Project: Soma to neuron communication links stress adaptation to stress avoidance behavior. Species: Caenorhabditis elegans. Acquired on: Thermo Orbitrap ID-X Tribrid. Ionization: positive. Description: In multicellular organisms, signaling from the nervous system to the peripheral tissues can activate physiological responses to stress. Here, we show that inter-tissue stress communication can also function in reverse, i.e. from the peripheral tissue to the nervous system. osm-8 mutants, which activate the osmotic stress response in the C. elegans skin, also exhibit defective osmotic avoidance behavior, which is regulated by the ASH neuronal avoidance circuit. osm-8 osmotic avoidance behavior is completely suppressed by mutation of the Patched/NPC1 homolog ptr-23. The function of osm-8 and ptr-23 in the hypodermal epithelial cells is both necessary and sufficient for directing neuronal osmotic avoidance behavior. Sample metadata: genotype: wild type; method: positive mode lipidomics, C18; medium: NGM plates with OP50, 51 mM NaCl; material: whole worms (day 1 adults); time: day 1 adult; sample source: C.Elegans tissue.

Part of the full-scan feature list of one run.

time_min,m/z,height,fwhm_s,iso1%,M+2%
18.21,696.614,2.0e6,6,46,-
18.21,600.556,1.4e6,6,41,-
18.21,694.598,1.4e6,8,49,-
18.21,680.582,7.0e5,6,-,-
18.21,738.660,5.3e5,6,-,-
18.21,673.538,5.0e5,5,-,-
18.21,628.587,4.5e5,6,-,-
18.21,348.238,2.8e5,145,-,-
18.21,708.614,2.5e5,6,-,-
18.21,368.228,2.0e5,134,-,-
18.21,709.609,1.8e5,6,-,-
18.21,304.212,1.6e5,166,-,-
18.21,752.676,1.6e5,6,-,-
18.23,448.290,5.2e5,206,31,-
18.23,392.264,4.4e5,190,25,-
18.23,640.623,4.3e5,8,-,-
18.23,770.629,2.3e5,8,-,-
18.23,386.254,2.0e5,222,-,-
18.23,504.316,1.8e5,190,-,-
18.23,416.264,1.8e5,164,-,-
18.23,410.275,1.8e5,99,-,-
18.23,536.343,1.7e5,136,-,-
18.23,362.254,1.6e5,161,-,-
18.26,408.259,5.0e5,169,18,-
18.26,832.678,3.6e5,5,46,-
18.26,434.275,3.0e5,204,-,-
18.26,446.275,2.6e5,155,-,-
18.26,422.275,2.5e5,201,-,-
18.26,438.270,2.5e5,198,-,-
18.26,274.274,2.2e5,190,-,-
18.26,394.243,1.8e5,81,-,-
18.26,540.535,1.8e5,41,-,-
18.26,424.254,1.7e5,186,-,-
18.26,508.348,1.6e5,12,-,-
18.28,710.677,1.7e6,6,44,-
18.28,859.725,1.7e6,9,59,24
18.28,753.744,1.6e6,6,52,17
18.28,604.602,1.3e6,6,44,-
18.28,709.718,1.1e6,6,56,-
18.28,1326.222,6.2e5,6,84,-
18.28,723.733,4.7e5,6,-,-
18.28,714.624,4.1e5,14,58,-
18.28,376.233,4.1e5,177,-,-
18.28,644.595,4.0e5,8,-,-
18.28,418.243,2.9e5,175,-,-
18.28,288.180,2.3e5,93,-,-
18.28,300.180,2.3e5,146,-,-
18.28,360.202,1.8e5,178,-,-
18.28,480.280,1.7e5,94,-,-
18.28,366.248,1.7e5,178,-,-
18.31,742.691,1.2e6,11,50,-
18.31,783.718,7.0e5,5,39,-
18.31,732.613,6.7e5,12,59,-
18.31,812.770,5.5e5,11,56,14
18.31,809.483,4.7e5,8,57,-
18.31,817.715,4.6e5,11,44,-
18.31,747.648,3.3e5,9,-,-
18.31,826.785,2.3e5,8,-,-
18.31,476.285,2.2e5,224,-,-
18.34,810.754,7.9e5,6,-,-
18.34,781.702,6.6e5,6,-,-
18.34,760.644,3.5e5,9,-,-
18.34,745.632,3.3e5,6,-,-
18.34,796.645,3.3e5,6,-,-
18.34,846.660,2.7e5,14,-,-
18.34,494.296,1.8e5,160,-,-
18.34,766.692,1.8e5,12,-,-
18.36,607.566,1.0e6,6,-,-
18.36,624.592,1.0e6,8,41,-
18.36,790.692,5.4e5,6,-,-
18.36,725.569,5.2e5,6,-,-
18.36,706.631,4.1e5,6,-,-
18.36,824.697,2.6e5,8,-,-
18.39,829.715,1.3e6,9,63,15
18.39,761.641,4.0e5,8,-,-
18.39,864.689,3.2e5,6,61,-
18.39,920.709,3.2e5,8,60,-
18.39,774.637,2.0e5,6,-,-
18.39,629.548,2.0e5,6,-,-
18.44,828.647,5.1e5,8,55,-
18.46,874.732,7.2e5,6,58,-
18.46,744.613,4.3e5,6,-,-
18.46,790.632,2.3e5,6,-,-
18.46,890.743,1.6e5,34,-,-
18.49,710.629,1.3e6,8,49,-
18.49,656.582,4.5e5,8,49,-
18.49,567.571,3.7e5,5,-,-
18.49,687.553,3.4e5,6,-,-
18.49,752.676,3.2e5,6,-,-
18.51,666.603,4.6e5,11,-,-
18.54,684.629,8.4e5,5,-,-
18.54,891.751,4.7e5,9,-,-
18.54,624.593,4.6e5,8,-,-
18.54,712.660,2.4e5,8,-,-
18.54,462.270,2.1e5,213,-,-
18.57,720.613,1.6e6,8,53,-
18.57,746.629,1.3e6,8,50,-
18.57,688.621,8.2e5,8,-,-
18.57,758.629,6.0e5,8,45,-
18.57,812.655,5.7e5,5,73,-
